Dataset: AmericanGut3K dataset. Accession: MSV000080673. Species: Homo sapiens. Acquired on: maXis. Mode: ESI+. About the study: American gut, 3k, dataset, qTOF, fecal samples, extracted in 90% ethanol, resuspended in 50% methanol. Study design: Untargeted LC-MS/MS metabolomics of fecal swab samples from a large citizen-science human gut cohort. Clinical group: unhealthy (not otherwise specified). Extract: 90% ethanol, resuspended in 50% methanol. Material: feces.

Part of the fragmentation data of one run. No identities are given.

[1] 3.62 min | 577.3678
{"mz_values": [133.086, 89.059, 571.335, 177.112, 571.844, 568.855, 577.366, 144.077, 210.117, 221.137, 575.299, 254.143, 569.356, 232.132], "intensity_values": [1.000, 0.740, 0.624, 0.562, 0.442, 0.361, 0.331, 0.291, 0.281, 0.276, 0.258, 0.225, 0.224, 0.216]}

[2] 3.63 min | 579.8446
{"mz_values": [579.847, 133.086, 571.333, 89.059, 177.112, 571.834, 568.854, 210.117, 232.130, 188.102, 221.142, 577.367, 577.865, 569.356], "intensity_values": [1.000, 0.785, 0.594, 0.498, 0.435, 0.374, 0.318, 0.234, 0.220, 0.191, 0.148, 0.147, 0.146, 0.144]}

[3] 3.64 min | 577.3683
{"mz_values": [133.085, 89.059, 177.112, 571.330, 577.366, 568.853, 210.117, 569.356, 188.103, 232.128, 103.036, 221.139, 571.839, 575.827], "intensity_values": [1.000, 0.688, 0.686, 0.523, 0.414, 0.390, 0.321, 0.305, 0.295, 0.254, 0.224, 0.199, 0.198, 0.186]}

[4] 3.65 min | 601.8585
{"mz_values": [601.861, 133.087, 89.059, 177.111, 593.353, 590.869, 599.878, 144.078, 221.142, 188.102, 599.382, 593.851, 232.128, 591.370], "intensity_values": [1.000, 0.977, 0.741, 0.519, 0.481, 0.317, 0.309, 0.247, 0.224, 0.215, 0.190, 0.185, 0.174, 0.161]}

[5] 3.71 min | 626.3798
{"mz_values": [623.032, 133.085, 624.030, 89.059, 177.112, 221.137, 199.127, 623.871, 624.374, 265.165, 243.151, 622.032, 624.874, 134.088], "intensity_values": [1.000, 0.340, 0.264, 0.259, 0.183, 0.157, 0.140, 0.117, 0.103, 0.087, 0.067, 0.058, 0.052, 0.047]}

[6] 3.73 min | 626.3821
{"mz_values": [623.031, 624.034, 133.085, 177.112, 89.059, 221.139, 243.153, 199.124, 623.871, 541.005, 265.164, 622.027, 87.043, 622.934], "intensity_values": [1.000, 0.272, 0.268, 0.213, 0.172, 0.085, 0.075, 0.053, 0.052, 0.051, 0.051, 0.046, 0.044, 0.032]}

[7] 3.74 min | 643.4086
{"mz_values": [133.085, 637.377, 643.409, 89.058, 634.898, 221.138, 637.875, 177.111, 635.892, 638.383, 309.188, 87.045, 179.124, 116.860], "intensity_values": [1.000, 0.424, 0.374, 0.370, 0.347, 0.344, 0.297, 0.253, 0.253, 0.159, 0.147, 0.126, 0.113, 0.112]}

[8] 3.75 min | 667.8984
{"mz_values": [667.900, 133.085, 89.060, 665.415, 665.927, 656.909, 177.111, 659.393, 657.422, 659.890, 221.138, 166.091, 660.379, 102.069], "intensity_values": [1.000, 0.500, 0.421, 0.316, 0.269, 0.256, 0.246, 0.227, 0.189, 0.188, 0.151, 0.140, 0.117, 0.103]}

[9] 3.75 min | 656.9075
{"mz_values": [133.085, 655.358, 89.058, 177.114, 656.909, 221.138, 254.141, 210.118, 102.068, 188.104, 199.125, 232.131, 298.176, 87.041], "intensity_values": [1.000, 0.694, 0.614, 0.510, 0.505, 0.411, 0.197, 0.187, 0.159, 0.146, 0.141, 0.132, 0.130, 0.125]}

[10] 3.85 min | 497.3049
{"mz_values": [89.058, 133.085, 177.114, 215.126, 166.091, 155.098, 221.136, 188.103, 146.096, 210.118, 80.052, 124.078, 232.133, 243.152], "intensity_values": [1.000, 0.998, 0.643, 0.460, 0.399, 0.296, 0.258, 0.233, 0.225, 0.208, 0.173, 0.162, 0.154, 0.146]}

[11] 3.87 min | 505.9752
{"mz_values": [89.059, 133.086, 177.113, 124.081, 155.099, 80.053, 221.139, 102.067, 87.043, 199.124, 146.095, 265.161, 90.063, 168.106], "intensity_values": [1.000, 0.783, 0.514, 0.340, 0.325, 0.256, 0.240, 0.216, 0.210, 0.205, 0.115, 0.106, 0.103, 0.099]}

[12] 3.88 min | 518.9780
{"mz_values": [133.085, 89.059, 177.110, 155.099, 124.080, 146.093, 199.126, 102.068, 221.141, 166.091, 232.130, 243.149, 188.103, 134.089], "intensity_values": [1.000, 0.658, 0.436, 0.259, 0.246, 0.223, 0.212, 0.193, 0.192, 0.190, 0.139, 0.139, 0.107, 0.101]}

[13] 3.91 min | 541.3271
{"mz_values": [133.085, 89.059, 215.126, 177.113, 221.137, 124.080, 188.101, 523.306, 210.116, 146.094, 166.090, 303.179, 102.066, 232.129], "intensity_values": [1.000, 0.745, 0.470, 0.390, 0.295, 0.213, 0.177, 0.177, 0.172, 0.138, 0.130, 0.121, 0.117, 0.115]}

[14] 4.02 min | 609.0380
{"mz_values": [133.085, 89.058, 180.103, 124.080, 303.170, 221.138, 243.153, 155.101, 177.112, 607.330, 199.124, 131.068, 235.794, 168.104], "intensity_values": [1.000, 0.774, 0.657, 0.634, 0.497, 0.411, 0.377, 0.361, 0.332, 0.244, 0.210, 0.190, 0.185, 0.178]}

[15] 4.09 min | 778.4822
{"mz_values": [778.484, 215.129, 133.084, 259.155, 304.175, 303.184, 216.132, 177.113, 505.285, 776.977, 198.119, 347.210, 411.235, 697.146], "intensity_values": [1.000, 0.767, 0.289, 0.274, 0.169, 0.139, 0.126, 0.119, 0.091, 0.085, 0.083, 0.083, 0.080, 0.078]}

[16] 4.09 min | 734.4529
{"mz_values": [734.444, 215.129, 133.086, 303.195, 216.132, 717.423, 74.896, 165.054, 153.022, 213.126, 435.286, 197.117, 314.147, 544.642], "intensity_values": [1.000, 0.498, 0.337, 0.188, 0.136, 0.136, 0.129, 0.129, 0.120, 0.120, 0.120, 0.107, 0.107, 0.107]}

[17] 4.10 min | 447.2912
{"mz_values": [428.315, 447.293, 429.320, 430.327, 431.336, 161.134, 271.204, 128.068, 272.210, 253.194, 161.098, 432.343, 162.136, 124.073], "intensity_values": [1.000, 0.624, 0.370, 0.144, 0.141, 0.104, 0.095, 0.075, 0.060, 0.042, 0.038, 0.038, 0.034, 0.033]}

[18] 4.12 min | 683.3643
{"mz_values": [391.187, 266.106, 389.172, 303.172, 192.102, 390.176, 177.110, 220.097, 204.102, 329.186, 194.119, 392.189, 344.172, 291.172], "intensity_values": [1.000, 0.945, 0.864, 0.727, 0.708, 0.379, 0.366, 0.347, 0.333, 0.303, 0.301, 0.301, 0.288, 0.275]}

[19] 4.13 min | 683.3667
{"mz_values": [266.102, 391.184, 303.169, 192.101, 389.168, 194.119, 204.102, 390.171, 193.106, 343.165, 329.187, 392.190, 293.183, 264.082], "intensity_values": [1.000, 0.908, 0.624, 0.512, 0.393, 0.305, 0.271, 0.262, 0.254, 0.239, 0.221, 0.219, 0.201, 0.200]}

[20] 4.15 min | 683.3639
{"mz_values": [266.101, 192.102, 194.119, 303.172, 391.188, 681.353, 390.174, 389.174, 343.158, 220.099, 319.200, 293.186, 178.084, 291.164], "intensity_values": [1.000, 0.785, 0.608, 0.595, 0.564, 0.524, 0.434, 0.365, 0.340, 0.255, 0.217, 0.205, 0.186, 0.182]}

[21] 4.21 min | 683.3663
{"mz_values": [266.103, 391.187, 303.168, 192.104, 301.159, 304.175, 220.094, 319.202, 392.182, 194.120, 267.105, 681.333, 329.187, 681.359], "intensity_values": [1.000, 0.875, 0.681, 0.653, 0.450, 0.387, 0.381, 0.372, 0.369, 0.363, 0.331, 0.306, 0.303, 0.303]}

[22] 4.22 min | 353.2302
{"mz_values": [353.231, 351.217, 293.133, 220.143, 143.107, 273.163, 295.173, 115.088, 287.111, 303.177, 89.057, 241.075, 179.072, 127.003], "intensity_values": [1.000, 0.152, 0.126, 0.123, 0.111, 0.101, 0.097, 0.087, 0.082, 0.082, 0.077, 0.077, 0.072, 0.070]}

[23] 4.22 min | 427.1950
{"mz_values": [427.195, 425.226, 425.182, 412.329, 285.088, 165.121, 119.090, 424.178, 169.027, 223.130, 391.311, 424.283, 339.226, 384.054], "intensity_values": [1.000, 0.199, 0.190, 0.146, 0.134, 0.126, 0.118, 0.118, 0.115, 0.112, 0.106, 0.106, 0.104, 0.095]}

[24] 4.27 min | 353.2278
{"mz_values": [353.231, 131.085, 114.068, 151.109, 251.146, 293.135, 269.004, 211.142, 181.123, 83.011, 231.078, 170.055, 343.683, 95.062], "intensity_values": [1.000, 0.135, 0.122, 0.115, 0.108, 0.102, 0.097, 0.087, 0.085, 0.080, 0.080, 0.078, 0.075, 0.072]}

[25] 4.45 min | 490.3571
{"mz_values": [490.352, 430.331, 273.220, 161.134, 412.322, 472.343, 431.332, 255.212, 383.293, 488.331, 473.348, 428.315, 121.066, 384.297], "intensity_values": [1.000, 0.456, 0.170, 0.136, 0.134, 0.131, 0.125, 0.108, 0.094, 0.057, 0.055, 0.053, 0.050, 0.050]}

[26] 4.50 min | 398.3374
{"mz_values": [398.342, 359.081, 375.185, 121.103, 295.980, 337.166, 133.966, 306.147, 311.088, 321.682, 82.064, 396.057, 126.133, 211.067], "intensity_values": [1.000, 0.031, 0.029, 0.029, 0.029, 0.028, 0.026, 0.026, 0.026, 0.025, 0.023, 0.023, 0.023, 0.023]}

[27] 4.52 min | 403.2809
{"mz_values": [226.217, 270.245, 227.217, 387.259, 221.135, 393.735, 369.227, 229.224, 263.171, 199.149, 266.043, 196.088, 123.083, 257.037], "intensity_values": [1.000, 0.508, 0.178, 0.131, 0.088, 0.081, 0.076, 0.074, 0.074, 0.071, 0.071, 0.069, 0.067, 0.067]}

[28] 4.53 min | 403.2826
{"mz_values": [226.217, 227.218, 164.118, 192.106, 107.090, 230.208, 270.239, 83.049, 165.128, 213.162, 277.694, 377.997, 141.056, 225.988], "intensity_values": [1.000, 0.162, 0.110, 0.095, 0.093, 0.091, 0.078, 0.074, 0.074, 0.074, 0.074, 0.074, 0.070, 0.068]}

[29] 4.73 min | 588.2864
{"mz_values": [299.140, 585.254, 558.013, 300.137, 578.337, 586.421, 586.293, 280.160, 585.374, 238.128, 263.170, 585.844, 332.174, 524.274], "intensity_values": [1.000, 0.388, 0.259, 0.193, 0.158, 0.126, 0.123, 0.119, 0.116, 0.104, 0.101, 0.099, 0.094, 0.094]}

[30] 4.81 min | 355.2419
{"mz_values": [355.245, 319.223, 339.796, 323.080, 157.076, 169.003, 315.153, 147.113, 97.064, 301.219, 226.106, 284.164, 330.845, 233.069], "intensity_values": [1.000, 0.081, 0.076, 0.069, 0.065, 0.065, 0.063, 0.060, 0.058, 0.057, 0.052, 0.048, 0.048, 0.047]}

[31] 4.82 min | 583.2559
{"mz_values": [583.259, 297.124, 89.058, 299.127, 387.230, 109.100, 137.135, 298.137, 241.180, 382.136, 343.122, 568.232, 300.142, 317.916], "intensity_values": [1.000, 0.794, 0.272, 0.158, 0.139, 0.116, 0.105, 0.101, 0.099, 0.092, 0.088, 0.086, 0.083, 0.083]}

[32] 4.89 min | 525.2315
{"mz_values": [525.234, 465.206, 405.186, 345.163, 523.227, 523.289, 242.180, 406.664, 149.093, 95.048, 117.068, 133.085, 241.186, 255.716], "intensity_values": [1.000, 0.142, 0.111, 0.099, 0.097, 0.092, 0.073, 0.070, 0.068, 0.067, 0.067, 0.067, 0.067, 0.067]}

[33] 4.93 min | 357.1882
{"mz_values": [357.188, 355.258, 171.115, 225.160, 231.084, 187.151, 201.128, 327.262, 279.268, 299.191, 302.232, 120.083, 256.159, 109.105], "intensity_values": [1.000, 0.139, 0.054, 0.036, 0.032, 0.028, 0.028, 0.027, 0.027, 0.027, 0.026, 0.025, 0.025, 0.024]}

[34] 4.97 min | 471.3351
{"mz_values": [171.138, 453.305, 172.142, 454.311, 469.201, 471.336, 89.060], "intensity_values": [1.000, 0.150, 0.098, 0.049, 0.048, 0.037, 0.032]}

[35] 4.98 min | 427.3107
{"mz_values": [171.138, 409.279, 172.142, 410.279, 89.058], "intensity_values": [1.000, 0.172, 0.092, 0.036, 0.032]}

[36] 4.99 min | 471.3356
{"mz_values": [171.138, 453.306, 172.142, 454.307], "intensity_values": [1.000, 0.170, 0.100, 0.045]}

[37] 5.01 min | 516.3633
{"mz_values": [171.138, 514.358, 497.332, 172.141, 498.335, 89.059, 133.085], "intensity_values": [1.000, 0.285, 0.224, 0.129, 0.053, 0.042, 0.037]}

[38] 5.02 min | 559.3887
{"mz_values": [171.138, 541.357, 559.389, 172.141, 542.361, 133.085, 89.059], "intensity_values": [1.000, 0.280, 0.162, 0.100, 0.084, 0.059, 0.041]}

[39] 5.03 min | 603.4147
{"mz_values": [171.138, 585.385, 603.414, 172.141, 133.085, 586.387, 89.058, 177.111], "intensity_values": [1.000, 0.285, 0.264, 0.112, 0.067, 0.063, 0.063, 0.030]}

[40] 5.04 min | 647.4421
{"mz_values": [171.138, 647.442, 629.413, 172.141, 89.059, 133.085, 630.419, 177.111], "intensity_values": [1.000, 0.216, 0.140, 0.112, 0.072, 0.065, 0.065, 0.047]}

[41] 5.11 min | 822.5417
{"mz_values": [171.137, 822.548, 133.086, 172.142, 89.059, 805.517, 429.236, 215.165, 806.526, 391.303, 447.245, 123.147, 323.249, 432.323], "intensity_values": [1.000, 0.770, 0.145, 0.112, 0.075, 0.075, 0.072, 0.048, 0.047, 0.043, 0.038, 0.032, 0.031, 0.031]}

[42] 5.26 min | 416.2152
{"mz_values": [119.084, 120.088, 135.080, 416.216, 127.033], "intensity_values": [1.000, 0.174, 0.138, 0.036, 0.031]}

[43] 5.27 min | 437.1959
{"mz_values": [437.194, 423.170, 430.129, 435.272, 391.145, 120.971, 405.165, 434.331, 403.235, 406.749, 355.124, 185.099, 249.184, 272.211], "intensity_values": [1.000, 0.147, 0.135, 0.120, 0.108, 0.090, 0.083, 0.080, 0.073, 0.067, 0.064, 0.060, 0.057, 0.057]}

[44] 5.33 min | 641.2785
{"mz_values": [641.281, 639.305, 581.253, 199.148, 521.234, 579.275, 459.233, 638.281, 582.260, 200.156, 580.287, 327.196, 197.136, 519.258], "intensity_values": [1.000, 0.357, 0.127, 0.102, 0.079, 0.076, 0.050, 0.045, 0.044, 0.041, 0.041, 0.040, 0.038, 0.037]}

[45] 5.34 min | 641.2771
{"mz_values": [641.283, 639.298, 199.148, 579.279, 581.260, 143.087, 257.186, 200.152, 582.253, 342.176, 580.267, 327.211, 258.196, 145.098], "intensity_values": [1.000, 0.916, 0.271, 0.268, 0.203, 0.187, 0.153, 0.135, 0.110, 0.109, 0.106, 0.103, 0.100, 0.091]}

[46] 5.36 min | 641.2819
{"mz_values": [641.283, 639.299, 579.277, 199.147, 581.261, 259.166, 133.103, 186.131, 582.246, 639.236, 335.177, 115.074, 581.212, 257.193], "intensity_values": [1.000, 0.952, 0.244, 0.206, 0.175, 0.114, 0.101, 0.101, 0.098, 0.089, 0.088, 0.085, 0.079, 0.078]}

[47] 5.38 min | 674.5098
{"mz_values": [674.513, 357.141, 241.181, 117.090, 358.146, 315.193, 359.149, 532.268, 626.807, 350.152, 415.267, 535.786, 263.813, 423.181], "intensity_values": [1.000, 0.937, 0.793, 0.714, 0.714, 0.667, 0.667, 0.667, 0.651, 0.556, 0.556, 0.556, 0.540, 0.540]}

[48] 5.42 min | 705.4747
{"mz_values": [357.278, 358.280, 201.162, 703.418, 173.135, 131.087, 189.163, 147.120, 145.102, 340.270, 283.222, 203.178, 371.162, 166.966], "intensity_values": [1.000, 0.436, 0.090, 0.084, 0.083, 0.078, 0.078, 0.072, 0.069, 0.069, 0.068, 0.065, 0.065, 0.062]}

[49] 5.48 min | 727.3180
{"mz_values": [413.268, 727.317, 725.337, 414.270, 415.282, 225.161, 607.281, 668.294, 357.143, 427.209, 667.304, 665.312, 177.116, 485.250], "intensity_values": [1.000, 0.842, 0.602, 0.299, 0.247, 0.192, 0.163, 0.158, 0.151, 0.131, 0.129, 0.126, 0.105, 0.102]}

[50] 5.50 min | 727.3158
{"mz_values": [727.321, 725.339, 413.265, 225.163, 667.295, 414.274, 665.307, 131.088, 725.434, 667.342, 668.306, 411.263, 607.264, 285.184], "intensity_values": [1.000, 0.642, 0.414, 0.290, 0.260, 0.178, 0.165, 0.122, 0.121, 0.093, 0.083, 0.081, 0.081, 0.080]}

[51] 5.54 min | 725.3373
{"mz_values": [725.342, 665.319, 285.180, 607.282, 159.114, 89.060, 605.287, 225.170, 722.449, 645.299, 667.296, 723.396, 722.392, 131.071], "intensity_values": [1.000, 0.191, 0.145, 0.107, 0.097, 0.096, 0.092, 0.090, 0.085, 0.084, 0.084, 0.082, 0.078, 0.073]}

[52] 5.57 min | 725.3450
{"mz_values": [725.346, 665.309, 605.296, 485.247, 607.268, 667.298, 343.218, 723.421, 723.489, 196.018, 545.261, 85.103, 225.162, 285.184], "intensity_values": [1.000, 0.316, 0.244, 0.228, 0.223, 0.169, 0.158, 0.131, 0.129, 0.118, 0.118, 0.115, 0.115, 0.113]}

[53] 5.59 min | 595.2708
{"mz_values": [595.276, 535.246, 415.210, 147.119, 476.233, 199.131, 89.062, 227.208, 355.190, 335.254, 281.179, 125.062, 512.413, 417.229], "intensity_values": [1.000, 0.216, 0.162, 0.158, 0.151, 0.142, 0.124, 0.122, 0.117, 0.108, 0.101, 0.097, 0.092, 0.090]}

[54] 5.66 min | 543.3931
{"mz_values": [199.169, 525.363, 200.173, 543.393, 526.365, 89.059, 133.086], "intensity_values": [1.000, 0.160, 0.122, 0.077, 0.063, 0.052, 0.051]}

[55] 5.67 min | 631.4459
{"mz_values": [199.169, 631.447, 200.172, 613.416, 133.085, 89.059, 614.420], "intensity_values": [1.000, 0.154, 0.127, 0.118, 0.071, 0.067, 0.045]}

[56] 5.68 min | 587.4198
{"mz_values": [199.169, 569.390, 200.172, 587.421, 133.085, 570.393, 89.060], "intensity_values": [1.000, 0.177, 0.113, 0.101, 0.063, 0.051, 0.044]}

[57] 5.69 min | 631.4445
{"mz_values": [199.170, 631.447, 613.416, 200.173, 614.422, 133.086, 89.060], "intensity_values": [1.000, 0.192, 0.130, 0.122, 0.051, 0.051, 0.048]}

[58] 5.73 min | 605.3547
{"mz_values": [605.353, 317.973, 602.416, 415.261, 131.072, 292.150, 119.088, 199.143, 313.247, 413.165, 240.158, 442.256, 375.891, 451.209], "intensity_values": [1.000, 0.043, 0.039, 0.036, 0.035, 0.035, 0.034, 0.033, 0.033, 0.033, 0.032, 0.031, 0.030, 0.030]}

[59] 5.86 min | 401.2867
{"mz_values": [401.290, 282.282, 399.196, 399.285, 187.072, 213.096, 133.970, 281.757, 289.930, 377.005, 125.992, 177.135, 303.276, 398.846], "intensity_values": [1.000, 0.216, 0.104, 0.073, 0.064, 0.055, 0.052, 0.052, 0.050, 0.050, 0.048, 0.048, 0.048, 0.048]}

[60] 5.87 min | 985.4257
{"mz_values": [985.424, 983.444, 925.398, 923.423, 925.456, 982.426, 683.352, 714.412, 805.366, 483.255, 303.210, 981.414, 981.517, 155.085], "intensity_values": [1.000, 0.511, 0.371, 0.187, 0.174, 0.150, 0.147, 0.147, 0.121, 0.113, 0.111, 0.105, 0.100, 0.097]}

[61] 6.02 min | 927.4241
{"mz_values": [927.420, 925.438, 867.400, 865.423, 193.940, 807.391, 195.116, 805.390, 627.316, 177.124, 923.423, 386.188, 868.402, 625.337], "intensity_values": [1.000, 0.699, 0.221, 0.195, 0.149, 0.125, 0.113, 0.097, 0.086, 0.085, 0.083, 0.079, 0.076, 0.075]}

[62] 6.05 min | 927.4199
{"mz_values": [927.419, 925.440, 687.364, 745.381, 867.402, 868.413, 627.321, 687.340, 365.242, 626.347, 807.375, 827.583, 567.347, 924.543], "intensity_values": [1.000, 0.653, 0.184, 0.180, 0.177, 0.161, 0.159, 0.155, 0.144, 0.144, 0.134, 0.125, 0.123, 0.121]}

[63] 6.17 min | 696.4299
{"mz_values": [696.428, 637.319, 177.112, 694.772, 133.087, 89.058, 577.294, 517.277, 85.100, 638.323, 221.143, 124.080, 689.091, 117.090], "intensity_values": [1.000, 0.716, 0.512, 0.491, 0.486, 0.482, 0.381, 0.305, 0.282, 0.275, 0.204, 0.187, 0.166, 0.164]}

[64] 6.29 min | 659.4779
{"mz_values": [227.201, 659.478, 228.204, 641.448, 133.086, 89.060, 642.449, 177.112], "intensity_values": [1.000, 0.145, 0.141, 0.081, 0.069, 0.067, 0.030, 0.030]}

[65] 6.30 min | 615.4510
{"mz_values": [227.200, 228.204, 597.421, 615.451, 133.086, 89.059, 598.426], "intensity_values": [1.000, 0.142, 0.127, 0.119, 0.064, 0.056, 0.041]}

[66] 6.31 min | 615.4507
{"mz_values": [227.201, 615.451, 597.420, 228.204, 598.425, 133.086, 89.059, 177.112], "intensity_values": [1.000, 0.205, 0.186, 0.157, 0.063, 0.062, 0.047, 0.033]}

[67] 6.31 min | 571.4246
{"mz_values": [227.201, 553.396, 228.204, 571.424, 133.086, 554.397, 89.059], "intensity_values": [1.000, 0.174, 0.155, 0.118, 0.058, 0.053, 0.046]}

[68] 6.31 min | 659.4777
{"mz_values": [227.201, 659.477, 228.204, 641.447, 89.059, 133.085, 642.452, 177.111], "intensity_values": [1.000, 0.172, 0.161, 0.098, 0.069, 0.058, 0.034, 0.033]}

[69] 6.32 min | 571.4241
{"mz_values": [227.201, 228.204, 553.395, 571.425, 133.086, 554.399, 89.060], "intensity_values": [1.000, 0.157, 0.149, 0.099, 0.054, 0.050, 0.039]}

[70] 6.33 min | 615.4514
{"mz_values": [227.201, 615.451, 228.204, 597.422, 133.086, 598.426, 89.059], "intensity_values": [1.000, 0.154, 0.148, 0.132, 0.053, 0.044, 0.041]}

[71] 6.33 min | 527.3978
{"mz_values": [227.200, 509.369, 228.204, 510.371, 527.397, 133.085], "intensity_values": [1.000, 0.177, 0.165, 0.055, 0.052, 0.043]}

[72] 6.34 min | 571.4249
{"mz_values": [227.200, 553.394, 228.204, 571.424, 554.398, 133.085, 89.059], "intensity_values": [1.000, 0.177, 0.159, 0.109, 0.058, 0.046, 0.038]}

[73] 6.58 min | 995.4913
{"mz_values": [995.484, 875.429, 936.473, 755.392, 635.348, 935.448, 815.460, 299.241, 876.461, 756.385, 133.099, 185.134, 181.103, 993.663], "intensity_values": [1.000, 0.131, 0.116, 0.109, 0.088, 0.088, 0.087, 0.081, 0.080, 0.077, 0.068, 0.067, 0.065, 0.064]}

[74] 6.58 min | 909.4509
{"mz_values": [909.454, 133.085, 849.431, 549.318, 89.060, 789.399, 729.389, 850.426, 170.102, 587.352, 907.538, 669.365, 654.268, 906.492], "intensity_values": [1.000, 0.151, 0.150, 0.140, 0.112, 0.112, 0.110, 0.108, 0.094, 0.085, 0.082, 0.079, 0.076, 0.071]}

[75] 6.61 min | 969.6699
{"mz_values": [969.675, 967.462, 966.563, 966.517, 143.088, 847.444, 117.070, 175.127, 239.179, 225.164, 967.660, 907.407, 227.197, 150.096], "intensity_values": [1.000, 0.229, 0.078, 0.064, 0.058, 0.050, 0.049, 0.049, 0.049, 0.048, 0.048, 0.046, 0.045, 0.044]}

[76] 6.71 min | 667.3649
{"mz_values": [667.369, 665.392, 607.355, 133.086, 547.326, 664.466, 487.304, 325.268, 427.277, 253.223, 548.333, 663.464, 664.376, 608.351], "intensity_values": [1.000, 0.215, 0.183, 0.144, 0.119, 0.104, 0.077, 0.066, 0.059, 0.056, 0.055, 0.054, 0.053, 0.051]}

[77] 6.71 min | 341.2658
{"mz_values": [341.270, 157.085, 231.130, 158.159, 193.160, 129.068, 318.680, 151.146, 119.088, 103.056, 191.012, 281.297, 321.708], "intensity_values": [1.000, 0.090, 0.090, 0.073, 0.073, 0.068, 0.065, 0.063, 0.061, 0.056, 0.053, 0.046, 0.044]}

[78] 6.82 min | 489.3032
{"mz_values": [489.306, 255.231, 487.364, 256.237, 89.059, 211.206, 133.084, 353.265, 233.227, 478.826, 109.100, 368.241, 486.303, 293.249], "intensity_values": [1.000, 0.637, 0.283, 0.124, 0.069, 0.056, 0.053, 0.049, 0.040, 0.036, 0.034, 0.033, 0.030, 0.029]}

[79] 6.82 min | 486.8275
{"mz_values": [255.231, 89.060, 256.235, 177.113, 485.317, 373.217, 188.102, 166.094, 485.273, 85.102, 359.247, 133.086, 233.224, 271.179], "intensity_values": [1.000, 0.176, 0.152, 0.076, 0.067, 0.066, 0.051, 0.051, 0.051, 0.045, 0.041, 0.040, 0.037, 0.035]}

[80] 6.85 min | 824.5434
{"mz_values": [824.544, 256.235, 255.232, 820.586, 595.324, 821.604], "intensity_values": [1.000, 0.032, 0.026, 0.026, 0.017, 0.013]}

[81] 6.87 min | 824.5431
{"mz_values": [824.544, 256.238, 255.234, 820.584, 595.331], "intensity_values": [1.000, 0.035, 0.031, 0.020, 0.019]}

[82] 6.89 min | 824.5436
{"mz_values": [824.545, 256.237, 255.231, 820.589, 595.331, 821.586, 257.237], "intensity_values": [1.000, 0.040, 0.030, 0.025, 0.022, 0.016, 0.014]}

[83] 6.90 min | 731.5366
{"mz_values": [255.232, 731.536, 256.236, 713.505, 133.086, 377.266, 89.059, 714.511, 177.112], "intensity_values": [1.000, 0.313, 0.161, 0.129, 0.073, 0.063, 0.050, 0.049, 0.033]}

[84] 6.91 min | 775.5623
{"mz_values": [255.232, 256.236, 775.562, 133.085, 89.059, 757.529], "intensity_values": [1.000, 0.177, 0.170, 0.071, 0.070, 0.046]}

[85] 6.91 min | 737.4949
{"mz_values": [735.488, 737.494], "intensity_values": [1.000, 0.105]}

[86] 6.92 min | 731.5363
{"mz_values": [255.232, 731.536, 377.266, 256.235, 713.507, 133.085, 89.059, 378.269, 714.509], "intensity_values": [1.000, 0.213, 0.174, 0.171, 0.084, 0.081, 0.051, 0.032, 0.031]}

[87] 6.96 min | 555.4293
{"mz_values": [255.232, 256.236, 537.399, 555.428, 538.406, 133.085], "intensity_values": [1.000, 0.201, 0.126, 0.068, 0.059, 0.041]}

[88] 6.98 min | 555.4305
{"mz_values": [255.232, 256.235, 537.400, 555.430, 538.401, 133.086], "intensity_values": [1.000, 0.155, 0.149, 0.063, 0.054, 0.036]}

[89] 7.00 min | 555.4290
{"mz_values": [255.232, 537.400, 256.236, 555.429, 538.405, 133.086, 89.059], "intensity_values": [1.000, 0.175, 0.147, 0.092, 0.046, 0.041, 0.037]}

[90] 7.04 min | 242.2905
{"mz_values": [85.100, 202.112, 128.131, 159.122, 85.085, 107.087, 131.085, 139.112, 181.202], "intensity_values": [1.000, 0.467, 0.427, 0.413, 0.333, 0.320, 0.307, 0.293, 0.293]}

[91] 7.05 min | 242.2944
{"mz_values": [85.101, 119.087, 135.114, 237.914, 183.101, 225.178, 198.149, 204.055], "intensity_values": [1.000, 0.209, 0.209, 0.196, 0.189, 0.182, 0.142, 0.115]}
